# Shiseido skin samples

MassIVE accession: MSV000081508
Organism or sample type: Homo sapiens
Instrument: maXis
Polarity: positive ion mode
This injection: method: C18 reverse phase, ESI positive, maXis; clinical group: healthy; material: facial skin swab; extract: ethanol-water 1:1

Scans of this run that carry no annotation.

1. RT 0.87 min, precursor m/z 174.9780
174.9757=100, 125.0052=52, 125.9748=29, 159.0786=27, 103.0538=23

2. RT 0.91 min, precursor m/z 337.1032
337.1064=100, 104.0052=16, 334.9958=15, 278.9141=12, 238.0659=10
278.0823=10, 335.2791=9, 292.1768=8, 292.9008=7, 309.9029=7
254.8627=6, 300.0795=5, 307.2293=4

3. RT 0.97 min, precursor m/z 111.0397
108.0123=100, 88.0234=82, 92.9723=62, 96.0045=62, 97.0367=10

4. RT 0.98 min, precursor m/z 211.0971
195.1196=100, 193.1572=48, 211.0935=44, 177.1118=33, 175.9837=32
193.0019=30, 152.9539=28, 147.1134=24, 190.1384=24, 191.9668=24
189.0397=22, 96.9966=18, 150.1015=17, 166.9863=14, 206.9817=11
162.0036=4

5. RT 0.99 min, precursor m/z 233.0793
233.0796=100, 217.0757=15, 173.0661=12, 85.0269=10, 130.0515=10
216.9769=9, 189.0399=9

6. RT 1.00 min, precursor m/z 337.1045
337.1027=100, 241.8973=25, 279.2481=21, 298.8947=21, 222.2305=15
292.1640=14, 335.1862=9, 320.3372=4

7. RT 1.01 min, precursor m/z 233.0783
233.0785=100, 217.1072=20, 173.0112=16, 201.0211=13, 127.0416=12
169.0243=10, 154.9385=9, 189.0151=9, 230.0728=6, 210.0348=2

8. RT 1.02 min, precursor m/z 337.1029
337.1043=100, 306.0633=12, 151.0921=10, 233.1153=10, 294.0501=9
292.9048=8, 248.1624=5

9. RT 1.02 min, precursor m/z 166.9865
166.9901=100, 89.0568=29, 105.0294=21, 138.9949=20, 149.9604=17
148.9736=14

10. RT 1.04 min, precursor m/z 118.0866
118.0881=100, 118.0308=17

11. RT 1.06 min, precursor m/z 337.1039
337.1029=100, 277.1610=18, 188.0717=16, 335.1908=14, 127.0895=12
247.0782=11, 319.2794=10, 276.9076=9, 308.9071=9, 192.0324=9
290.9034=9, 174.1021=6, 335.2462=3

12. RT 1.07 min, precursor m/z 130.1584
130.1575=100, 130.0604=19, 129.0772=17, 130.0857=13

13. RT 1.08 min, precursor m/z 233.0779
233.0807=100, 214.0384=14, 214.1457=14, 228.9656=13, 191.0304=11
183.9109=11, 186.2109=8

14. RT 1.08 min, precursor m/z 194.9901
194.9876=100, 176.9810=74, 158.9734=50, 175.9794=32, 175.1161=25
179.0868=8

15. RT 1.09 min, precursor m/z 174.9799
138.9638=100, 138.9993=58, 157.9600=57, 158.9774=47, 139.9598=46

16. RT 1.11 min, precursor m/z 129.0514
129.0525=100, 111.0462=30

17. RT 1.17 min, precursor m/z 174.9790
158.0009=100, 154.0529=44, 130.0370=29, 113.0604=27, 114.9143=25
148.0437=9

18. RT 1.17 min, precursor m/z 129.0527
74.9792=100, 110.9502=100

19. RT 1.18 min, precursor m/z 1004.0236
943.9941=100, 944.9895=22, 946.0060=14, 901.9807=10, 84.0803=9
806.7410=8, 259.9124=7, 909.8962=7, 943.8387=7, 949.1279=6
652.7902=5, 545.9518=5, 969.8031=4, 779.7401=4, 84.9133=3

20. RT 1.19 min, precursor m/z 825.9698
825.9711=100, 581.9321=27, 335.9104=20, 671.7859=14, 822.0224=13
633.7422=12, 256.9674=12, 451.9549=10, 622.0485=10, 772.8207=10
131.0598=9, 469.9048=8, 545.9585=8, 352.9154=8, 451.9076=7
695.9484=6, 337.8967=6, 711.9366=5, 357.9067=5, 693.9368=5
380.8876=5, 376.8884=4

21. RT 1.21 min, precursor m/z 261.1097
261.1112=100, 182.9419=33, 198.1117=30, 183.0397=24, 115.0759=20
207.1413=19, 147.1134=17, 244.1171=16, 245.0726=15

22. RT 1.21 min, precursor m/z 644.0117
644.0150=100, 507.7446=28, 467.2366=18, 389.8904=15

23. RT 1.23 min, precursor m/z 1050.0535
129.0518=100, 1005.9735=13, 130.0588=12, 946.0111=11, 720.7944=10
866.9029=10, 944.0251=9, 944.9651=9, 829.3643=8, 582.8940=7
919.1151=6, 770.9595=6, 476.9475=5, 729.7266=5, 626.6533=5
921.9901=5, 1006.9324=5, 1047.9211=5, 413.8334=4, 530.8800=4

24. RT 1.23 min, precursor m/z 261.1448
132.1031=100, 177.0176=40, 244.2324=37, 198.1125=30, 171.7902=9

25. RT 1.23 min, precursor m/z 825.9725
825.9705=100, 581.9292=16, 693.9330=10, 823.0215=9, 245.9010=7
337.9034=6, 674.7065=6, 695.9518=6, 332.9816=6, 582.9290=6
339.8975=6, 634.8249=5, 467.9459=5, 824.1591=5, 338.9292=5
693.9899=5, 514.7033=4, 822.0042=4, 790.0236=4, 593.6684=3
391.9330=3, 583.9423=3

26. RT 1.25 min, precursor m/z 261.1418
242.9177=100, 257.9611=99, 152.9540=75, 232.9825=50

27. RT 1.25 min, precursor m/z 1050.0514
129.0517=100, 943.9694=14, 471.3671=12, 1005.9550=11, 587.0414=9
1019.5887=9, 675.9923=9, 632.6674=7, 924.5717=7, 916.5988=7
714.6652=6, 1048.0309=6, 133.0623=6, 960.9252=5, 329.2409=5
992.6719=5, 265.0389=4, 729.6476=4, 919.8766=4, 938.9415=3
772.8375=3, 1024.0419=3

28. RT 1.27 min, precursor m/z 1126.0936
205.0983=100, 188.0738=75, 922.0129=42, 206.1014=15, 772.4976=13
473.0262=10, 409.2557=9, 923.0304=9, 1000.5148=8, 624.7364=8
279.0675=7, 424.9257=7, 189.0714=7, 750.9161=7, 565.9711=6
677.9611=6, 701.3012=5, 944.0053=5, 802.2860=4, 825.9759=4
923.1465=4, 674.7048=4

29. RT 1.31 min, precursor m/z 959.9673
959.9666=100, 957.9917=12, 650.8002=8, 610.5360=7, 825.9645=7
391.9348=6, 735.6724=6, 775.6713=6, 783.2632=6, 854.6696=5
886.2059=5, 873.9383=4, 659.3461=4, 261.0971=3, 319.9326=3
325.3106=2, 949.4537=2, 752.8065=2, 957.3964=2, 725.6723=2

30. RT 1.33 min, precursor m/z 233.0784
233.0799=100, 216.0053=11, 153.9343=9, 230.1252=6, 213.9687=3

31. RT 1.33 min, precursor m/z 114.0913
114.0905=100, 95.0198=5

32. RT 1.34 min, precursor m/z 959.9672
959.9667=100, 957.9857=9, 757.2073=8, 940.9814=7, 902.0051=6
799.2549=5, 442.4983=5, 796.1246=5, 807.6562=5, 600.9844=5
217.0824=4, 847.9638=4, 452.0255=4, 161.0169=4, 675.9057=4
704.8747=4, 750.6985=3, 806.9633=3, 850.9681=3, 786.8286=3
719.7427=3, 957.5150=2

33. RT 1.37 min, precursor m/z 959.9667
959.9681=100, 957.9788=15, 432.1242=12, 432.2909=12, 758.2078=11
841.1892=10, 859.7464=10, 713.9548=9, 583.7928=8, 413.9590=8
475.0761=8, 454.9393=8, 341.9046=7, 825.9728=6, 263.9547=6
950.5345=6, 805.9420=6, 718.8062=6, 658.9557=6, 677.9901=5
767.8444=5, 801.6639=4

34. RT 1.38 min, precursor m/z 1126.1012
205.0971=100, 188.0704=59, 922.0020=34, 206.1012=21, 923.0217=15
944.0222=13, 205.1554=12, 556.9426=12, 188.1042=10, 879.6674=9
668.0189=9, 189.0700=9, 551.4703=8, 543.9541=7, 924.0077=6
628.6740=6, 206.2060=6, 677.9745=6, 188.2281=5, 789.9976=5
885.0931=4, 1022.9432=4

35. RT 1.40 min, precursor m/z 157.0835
157.0814=100, 142.9830=31, 106.9607=22, 84.9608=16, 144.8492=6

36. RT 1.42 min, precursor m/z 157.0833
157.0866=100, 138.9912=10, 111.0761=8, 120.9773=4

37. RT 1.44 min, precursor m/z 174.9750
156.9741=100, 138.9655=66, 156.9594=64, 105.0299=48, 125.0021=44
106.9940=43, 113.0703=36, 162.0617=13, 158.0148=11

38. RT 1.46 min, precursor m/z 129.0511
95.9509=100

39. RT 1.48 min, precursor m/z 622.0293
622.0302=100, 540.0107=14, 393.9646=7, 367.3720=7, 394.9659=6
205.9707=6, 226.9098=6, 289.9369=6, 291.0207=6, 441.9388=6
311.9564=5, 453.8913=5, 392.8323=5, 246.9173=5, 449.0070=4
250.9097=4, 350.8760=4, 401.8374=4, 351.9667=4, 291.9657=4
470.7498=4, 329.9585=4

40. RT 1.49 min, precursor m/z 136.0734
136.0708=100, 124.0511=29, 119.0505=25

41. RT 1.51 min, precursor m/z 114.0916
114.0913=100

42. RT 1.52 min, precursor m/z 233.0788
233.0807=100, 114.0619=19, 198.9302=17, 215.1257=15, 212.7694=14
216.0237=13, 223.0460=13, 173.0971=12, 216.0583=12, 208.9760=11
201.9211=11, 198.0063=10, 213.9315=10, 201.0036=10, 214.9277=9

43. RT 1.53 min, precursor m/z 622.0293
622.0312=100, 540.0203=12, 312.9323=8, 295.0485=8, 243.9413=7
558.0262=6, 193.9821=6, 229.9199=6, 349.9571=6, 336.9525=6
464.8755=6, 347.9730=5, 373.9502=5, 246.9213=5, 270.9335=5
203.9767=5, 269.9442=5, 292.9265=5, 311.9378=4, 269.9738=4
247.9325=4, 333.9389=4

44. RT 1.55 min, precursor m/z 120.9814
84.9595=100, 102.9722=25, 120.9807=24, 103.9412=14

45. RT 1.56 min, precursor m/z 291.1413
252.9677=100, 228.9334=98, 224.9011=96, 272.2677=96, 233.0756=88
177.0552=76, 272.9619=73, 272.8768=62

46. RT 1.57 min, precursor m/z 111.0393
99.5307=100, 98.5094=30, 96.0121=17, 91.0280=16

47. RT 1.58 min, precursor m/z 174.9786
174.9759=100, 146.0329=19, 138.9639=18, 157.0918=13, 159.0978=12
158.1501=7

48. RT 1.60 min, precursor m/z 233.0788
233.0771=100, 198.9395=15, 188.9699=15, 105.0318=14, 216.9422=13
168.9249=13, 231.1867=12, 189.0576=9

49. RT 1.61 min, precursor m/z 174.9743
125.0057=100, 125.0433=99, 166.0562=84, 148.0406=68, 157.0877=54
157.0481=53, 156.9633=49, 130.0359=41, 157.9974=32

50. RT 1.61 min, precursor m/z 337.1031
337.1039=100, 117.0909=34, 326.9188=25, 313.0776=24, 335.2097=23
215.0987=22, 319.2639=22, 272.9416=18, 309.0436=15, 229.8031=12

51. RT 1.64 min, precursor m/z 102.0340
84.9601=100, 99.5312=80, 88.5160=14, 93.8205=7, 91.6807=5

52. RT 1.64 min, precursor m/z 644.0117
644.0067=100, 363.3467=27, 394.9047=22, 607.6779=16, 199.0537=13
386.8258=12, 552.7895=11, 402.7567=10, 552.8547=8

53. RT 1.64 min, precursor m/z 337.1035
337.1046=100, 116.0700=34, 285.9299=22, 300.9107=19, 335.1873=14
293.0621=14, 320.8833=12, 192.0764=12, 134.1033=12, 264.8795=12
279.1458=11, 303.3008=11, 319.1910=11, 312.9049=10, 322.1395=8

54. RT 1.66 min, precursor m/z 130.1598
130.1584=100, 97.0642=18

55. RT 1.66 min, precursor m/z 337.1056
337.1071=100, 198.9685=22, 290.0158=14, 290.8962=12, 215.0944=12
256.8705=12, 335.2466=10, 320.1258=8, 260.9317=8

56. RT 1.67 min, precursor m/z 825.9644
825.9664=100, 424.8894=11, 336.8887=10, 686.1902=9, 191.9550=9
324.9454=9, 643.9902=9, 770.6605=8, 263.9040=8, 412.9923=8
693.9199=8, 695.9332=7, 608.2133=7, 693.9587=7, 824.0063=7
357.8962=7, 597.7839=6, 678.3276=6, 746.6507=5, 561.9216=4
654.0196=4, 541.9257=4

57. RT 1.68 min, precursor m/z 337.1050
337.1045=100, 185.0851=20, 333.9206=19, 310.1761=17, 299.9871=16
293.0783=14, 99.0835=13, 256.8997=12, 260.9444=12, 319.1584=11
289.1696=11, 335.2330=10, 254.9254=5, 100.9106=3, 308.3623=3

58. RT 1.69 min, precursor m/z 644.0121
644.0040=100, 424.3016=26, 397.4632=20, 330.9179=18, 572.7547=18
476.9409=18, 508.0847=16, 486.0681=15, 357.9592=12, 557.3049=12
334.9726=12, 467.1744=11, 554.7696=11, 466.8724=10, 624.4797=9
392.0953=8, 448.0980=5, 447.6877=4

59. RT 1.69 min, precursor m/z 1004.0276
943.9869=100, 946.0003=13, 944.9888=12, 906.1141=10, 923.0464=9
808.7153=7, 921.9947=7, 807.8730=7, 922.9963=7, 300.9563=6
944.0782=6, 587.7463=6, 776.7438=5, 768.0100=4, 635.9559=3

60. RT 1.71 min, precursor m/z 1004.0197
943.9892=100, 944.9927=35, 84.9108=11, 725.8046=11, 775.8064=10
629.6884=10, 84.0809=10, 867.4084=10, 887.1075=9, 745.6189=8
229.9319=8, 984.2631=8, 915.6929=8, 344.9227=7, 804.9291=7
545.9214=7, 904.4971=7, 157.0859=7, 944.0719=6, 730.6241=6
700.8712=5, 902.0063=5

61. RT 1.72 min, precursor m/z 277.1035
277.1045=100, 230.9242=22, 91.0551=19, 233.0442=17, 258.9246=16
275.2019=16, 163.0302=12, 213.0504=12, 266.9693=9, 249.1044=9
212.9213=7, 194.9103=7, 248.9417=5, 261.0627=2

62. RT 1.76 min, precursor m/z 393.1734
393.1751=100, 366.9472=13, 391.1600=11, 255.0543=9, 389.8598=9
207.0571=8, 363.2290=8, 278.9909=7, 347.1905=7, 375.2265=7
391.0903=6, 354.8934=6, 329.1796=6, 335.9139=6, 365.1904=6
391.2381=5, 356.8964=5, 299.0691=4, 287.7086=2

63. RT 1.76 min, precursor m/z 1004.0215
943.9999=100, 944.9861=17, 946.0084=11, 852.6418=10, 905.9644=10
919.5445=9, 922.2200=8, 907.7173=8, 945.0401=8, 505.9265=7
732.8046=7, 778.7358=7, 278.0312=5, 961.9935=5, 841.7474=5
874.6212=5, 905.6183=3
